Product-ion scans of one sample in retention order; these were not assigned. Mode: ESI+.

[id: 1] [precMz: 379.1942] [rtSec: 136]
  Ion m/z Rel. Int.
 136.0751        12
 137.0781         5
 154.0581         5
 183.1182         7
 185.0535         5
 216.1183         5
 244.1771         5
 251.0813         6
 254.0776         6
 379.1927       100

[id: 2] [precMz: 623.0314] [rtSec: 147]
  Ion m/z Rel. Int.
 125.9914         5
 287.9447         5
 289.9407         8
 290.9294         5
 331.9529        14
 351.9604         7
 353.9571         5
 393.9708        27
 395.9566         4
 411.9822         4
 413.9795        15
 415.9754        15
 455.9875        22
 457.9825         7
 475.9950        25
 477.9883        46
 478.9848         5
 540.0054       100
 541.0105        15
 558.0154        34
 559.0161         6
 623.0322        95

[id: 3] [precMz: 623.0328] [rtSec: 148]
  Ion m/z Rel. Int.
 125.9925         4
 204.9750         4
 269.9339         5
 289.9450         7
 290.9265         5
 331.9540        13
 351.9588        12
 352.9514         5
 373.9644         5
 393.9728        26
 413.9795        19
 415.9718        13
 455.9892        22
 457.9819         8
 475.9942        23
 477.9880        42
 478.9850         5
 539.8793         4
 540.0053        94
 541.0113        13
 558.0167        31
 623.0314       100

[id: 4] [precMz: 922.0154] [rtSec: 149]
  Ion m/z Rel. Int.
 300.0231         1
 301.0199         1
 301.0745        19
 302.0721         2
 303.0688         1
 321.9257         1
 366.1420         1
 501.1595         1
 565.9806         1
 583.0244         1
 644.0121         1
 677.9892         2
 787.3241         1
 790.0082         3
 844.1348         1
 922.0111       100

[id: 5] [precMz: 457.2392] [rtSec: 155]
  Ion m/z Rel. Int.
 114.0688         7
 115.0534        19
 127.0601         6
 130.0601        16
 158.0352        12
 158.0565        32
 159.0285         7
 159.0602         7
 175.1088         7
 183.1101        13
 184.0724         8
 187.1078       100
 200.1395        15
 204.1301         7
 217.1054         6
 226.1198         8
 227.1049         6
 227.1555         6
 229.1064         6
 230.1101         9
 255.0876         9
 289.1086         6

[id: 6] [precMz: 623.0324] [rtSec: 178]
  Ion m/z Rel. Int.
 125.9914         5
 269.9356         7
 287.9505         5
 289.9390         7
 291.9403         5
 329.9603         5
 331.9543        12
 351.9623        11
 353.9494         4
 393.9713        24
 395.9670         4
 413.9784        14
 415.9732        12
 455.9879        22
 457.9858         5
 475.9943        24
 477.9889        36
 478.9770         5
 540.0056       100
 541.0104        11
 558.0166        31
 623.0320        87

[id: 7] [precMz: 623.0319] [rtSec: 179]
  Ion m/z Rel. Int.
 269.9330         4
 287.9477         5
 289.9417         8
 291.9414         5
 309.9539         4
 329.9607         5
 331.9495         9
 351.9615         8
 353.9606         5
 373.9612         4
 393.9724        26
 413.9769        14
 415.9698        15
 455.9899        19
 457.9828         9
 475.9947        26
 477.9879        37
 478.9891         4
 540.0057       100
 541.0052        12
 558.0165        31
 623.0327        91

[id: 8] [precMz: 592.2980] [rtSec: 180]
  Ion m/z Rel. Int.
 120.0795         5
 181.0999         3
 199.1069         8
 215.1388       100
 216.1458        17
 231.1107        14
 249.1230        36
 250.1274         5
 259.1050         6
 277.1138         9
 316.1902        10
 360.1520         4

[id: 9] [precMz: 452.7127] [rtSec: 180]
  Ion m/z Rel. Int.
 141.0673        17
 147.1133        18
 159.0761       100
 171.1154        13
 187.0707        51
 188.0785         8
 198.0900        10
 226.1566        15
 244.1658        76
 245.1727        15
 247.1134        15
 258.1466         8
 262.0836        12
 278.1559         9
 284.1384         8
 304.1637        10
 340.1890         9
 341.1814        15
 358.2049        24
 376.1268        10
 387.2014        20
 451.2032        13

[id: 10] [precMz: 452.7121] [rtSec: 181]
  Ion m/z Rel. Int.
 129.1025        15
 143.1190        12
 159.0768       100
 166.0874        18
 175.1211         9
 187.0711        48
 198.0813         9
 215.1441        13
 226.1553        19
 244.1676        57
 245.1681        21
 247.1165         9
 258.1504        10
 262.0926        11
 296.1535        10
 341.1808        15
 358.2073        10
 360.1830        10
 376.1319        19
 387.2024        24
 411.2080        10
 451.2016         9

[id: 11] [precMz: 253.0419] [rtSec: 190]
  Ion m/z Rel. Int.
 168.9922         7
 186.9952        16
 194.9911        14
 206.9798         7
 209.0246         8
 210.0104         6
 213.0036        12
 214.1128         6
 224.9991         9
 225.0479        22
 227.0344        84
 228.0361        15
 229.0199        28
 231.0080       100
 232.0124        22
 232.9974        14
 241.0233        14
 243.0048        39
 244.0053         9
 245.0002         8
 249.0200        30
 251.0033        11

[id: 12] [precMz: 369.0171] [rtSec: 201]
  Ion m/z Rel. Int.
 120.0811       100
 120.9845        40
 136.0796        33
 192.0313        35
 202.1069        31
 209.0747        42
 229.1585        33
 245.0805        41
 250.9362        70
 271.9274        31
 282.0771        31
 300.0729        38
 331.2122        35
 339.2209        74
 357.2262        33

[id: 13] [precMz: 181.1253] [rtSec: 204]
  Ion m/z Rel. Int.
  97.9722        11
  98.9752         5
 112.0788         7
 113.9642        15
 116.0703        16
 128.0821         6
 129.1057        18
 130.0859       100
 131.0868         9
 131.9715        25
 134.0616        19
 135.0641         6
 145.0798         5
 147.1109        29
 155.0976         5
 157.0985         6
 158.0942        15
 166.1028         6
 170.0737         6
 172.0871         6
 175.0758         5
 175.1181        45

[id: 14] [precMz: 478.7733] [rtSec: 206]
  Ion m/z Rel. Int.
 115.0856         4
 129.1015        25
 171.1108         3
 183.1480         7
 198.1246        12
 199.1076        10
 217.1181       100
 218.1211         9
 226.1184        69
 227.1214         9
 228.1393         4
 228.1683         6
 297.1927         3
 318.1619         3
 325.1860        29
 326.1921         7
 369.1805         4
 394.2022         5
 412.2198         7
 424.2589         4
 453.2812         4
 477.2429         4

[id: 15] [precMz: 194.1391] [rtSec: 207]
  Ion m/z Rel. Int.
  95.0652         4
 103.0552         5
 115.0866        10
 116.0723        19
 117.0698         3
 120.0839        12
 129.0963         9
 130.0523         4
 130.0971        13
 135.0418         7
 142.0987         9
 144.0788         3
 147.1142         4
 156.1146         3
 158.0932        19
 159.0990         6
 170.0629         3
 175.1177       100
 176.1187         6
 185.0946         6

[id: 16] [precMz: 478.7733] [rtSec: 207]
  Ion m/z Rel. Int.
 115.0886         7
 129.1030        25
 171.1107         4
 183.1475         4
 198.1216         9
 199.1091         9
 201.1250         4
 217.1187       100
 218.1211        10
 219.1252         4
 226.1195        67
 227.1236         9
 228.1688         8
 297.1960         4
 300.1516         4
 325.1451         5
 325.1844        22
 326.1913         4
 394.2089         7
 412.2152         6
 453.2689         5
 477.2419         4

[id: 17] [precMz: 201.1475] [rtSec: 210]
  Ion m/z Rel. Int.
 106.9985        12
 112.0879        26
 116.0724        29
 125.0019        20
 129.1019         9
 130.0985        21
 133.0951        11
 142.9899         7
 143.0867         7
 151.0178         8
 156.1148        14
 158.0042         7
 158.0895        29
 166.1155         9
 168.0503         6
 173.0231         6
 175.1190       100
 176.1231         9
 179.0108         7
 185.1062         7
 196.0757         8
 199.0191         6

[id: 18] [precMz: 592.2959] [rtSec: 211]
  Ion m/z Rel. Int.
 120.0811         7
 153.1033         4
 171.1125         4
 199.1077         4
 215.1386       100
 216.1410        10
 231.1124        11
 249.1230        36
 250.1251         5
 259.1106         6
 277.1187        10
 278.1241         3
 298.1781         4
 316.1855         7
 360.1581         4

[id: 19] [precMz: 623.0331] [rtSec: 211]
  Ion m/z Rel. Int.
 269.9393         5
 287.9484         5
 289.9437         7
 291.9388         5
 329.9595         4
 331.9501        11
 351.9604         9
 353.9549         4
 393.9696        21
 395.9686         5
 413.9799        15
 415.9715        12
 455.9863        20
 457.9810         8
 475.9943        22
 477.9860        37
 478.9901         5
 540.0050       100
 541.0067        13
 558.0177        32
 559.0125         4
 623.0323        97

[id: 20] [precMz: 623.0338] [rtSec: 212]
  Ion m/z Rel. Int.
 125.9921         5
 269.9388         5
 289.9424         6
 331.9532        12
 351.9610         7
 353.9586         4
 373.9624         4
 393.9702        19
 395.9676         5
 413.9736        15
 415.9686        15
 455.9866        21
 457.9829         6
 475.9956        22
 477.9895        36
 478.9904         5
 540.0052        96
 541.0082        12
 548.2217         5
 558.0157        29
 559.0189         5
 623.0310       100

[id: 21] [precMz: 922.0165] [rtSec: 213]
  Ion m/z Rel. Int.
 187.1096         1
 213.1142         1
 215.1460         1
 217.1271         1
 261.1616         2
 277.1060         1
 388.2813         1
 401.2570         2
 460.2432         2
 475.2483         2
 478.2702         2
 512.2670         1
 562.2298         2
 576.2376         2
 659.1909         2
 659.2969        13
 660.2413         2
 660.2882         6
 661.2873         1
 789.9695         3
 919.4642         3
 922.0139       100

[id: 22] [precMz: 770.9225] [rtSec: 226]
  Ion m/z Rel. Int.
 335.2354        19
 336.2393         5
 353.2461         8
 460.2500        29
 461.2544         8
 462.2570         4
 478.2612        54
 479.2643        16
 480.2628         5
 496.2712       100
 497.2748        30
 498.2732         9
 514.2815        52
 515.2847        16
 516.2842         5

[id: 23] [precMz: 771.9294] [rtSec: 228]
  Ion m/z Rel. Int.
 337.2509        15
 338.2537         4
 460.2509         4
 462.2657       100
 463.2686        28
 464.2675         7
 478.2601         9
 480.2758        44
 481.2793        13
 482.2780         4
 496.2716        12
 497.2735         4
 498.2859        30
 499.2902         8
 514.2817         8
 516.2953        11
 517.3002         3

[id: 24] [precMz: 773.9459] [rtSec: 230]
  Ion m/z Rel. Int.
 337.2514        15
 338.2549         4
 462.2657       100
 463.2696        30
 464.2667         8
 480.2764        43
 481.2797        13
 482.2769         4
 498.2868        28
 499.2904         9
 516.2977        11
 517.3021         3

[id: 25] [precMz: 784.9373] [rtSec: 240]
  Ion m/z Rel. Int.
 319.2351         4
 337.2528        17
 338.2488         6
 395.2491         5
 413.2561         8
 462.2655        83
 463.2690        27
 464.2695        10
 480.2762        36
 481.2748        10
 482.2723         4
 484.2523         3
 498.2864        25
 499.2866         7
 502.2631        11
 503.2669         3
 516.3072         6
 520.2722        24
 521.2729         6
 538.2797       100
 539.2859        30
 540.2838         9

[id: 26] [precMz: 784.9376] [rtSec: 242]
  Ion m/z Rel. Int.
 208.0662         3
 337.2528        15
 338.2540         4
 395.2518         3
 413.2667         8
 414.2731         5
 462.2655        95
 463.2688        32
 464.2581         9
 480.2769        35
 481.2783        14
 482.2866         6
 498.2858        21
 499.2809         3
 502.2569         9
 503.2653         3
 516.2963         9
 520.2711        21
 521.2704         6
 538.2798       100
 539.2809        31
 540.2784        11

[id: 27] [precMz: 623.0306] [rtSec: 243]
  Ion m/z Rel. Int.
 125.9930         4
 269.9366         5
 289.9412         7
 290.9274         5
 329.9573         5
 331.9526        12
 351.9591        10
 353.9514         4
 393.9690        24
 395.9684         4
 413.9748        18
 415.9728        12
 455.9881        19
 457.9806         6
 475.9939        24
 477.9896        42
 478.9922         5
 540.0065       100
 541.0099        14
 558.0167        34
 559.0200         5
 623.0315        93

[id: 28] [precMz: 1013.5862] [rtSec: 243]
  Ion m/z Rel. Int.
 337.2506        14
 426.2652         4
 462.2667       100
 463.2697        27
 464.2700        10
 480.2753        43
 481.2813        14
 482.2825         5
 498.2865        28
 499.2888         6
 516.2981         9

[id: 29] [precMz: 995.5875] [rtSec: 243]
  Ion m/z Rel. Int.
 333.2200         3
 337.2505        14
 338.2540         4
 408.2472         4
 410.2661         4
 426.2614        13
 427.2696         3
 428.2791         4
 444.2712         9
 445.2769         4
 446.2876         6
 462.2668       100
 463.2702        30
 464.2668         9
 480.2775        37
 481.2808        13
 482.2808         5
 482.3063         5
 498.2848        21
 499.2903         5
 516.2980         6

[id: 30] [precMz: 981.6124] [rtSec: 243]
  Ion m/z Rel. Int.
 319.2471         4
 320.2458         3
 337.2510        20
 338.2565         9
 412.2810        31
 413.2914        10
 426.2558         4
 430.2937        24
 431.2964        10
 448.3001         6
 449.3109         3
 462.2672       100
 463.2711        29
 464.2787        11
 466.3106        10
 480.2784        37
 481.2786        11
 482.2868         4
 498.2870        22
 499.2934         5
 500.2882         4
 516.2988         7

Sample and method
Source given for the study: animalia
Acquired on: maXis
Preparation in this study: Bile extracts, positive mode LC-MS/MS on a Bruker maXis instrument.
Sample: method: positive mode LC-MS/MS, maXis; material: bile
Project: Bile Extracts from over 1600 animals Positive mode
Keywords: Bile Acids, Animals, Bile Salts
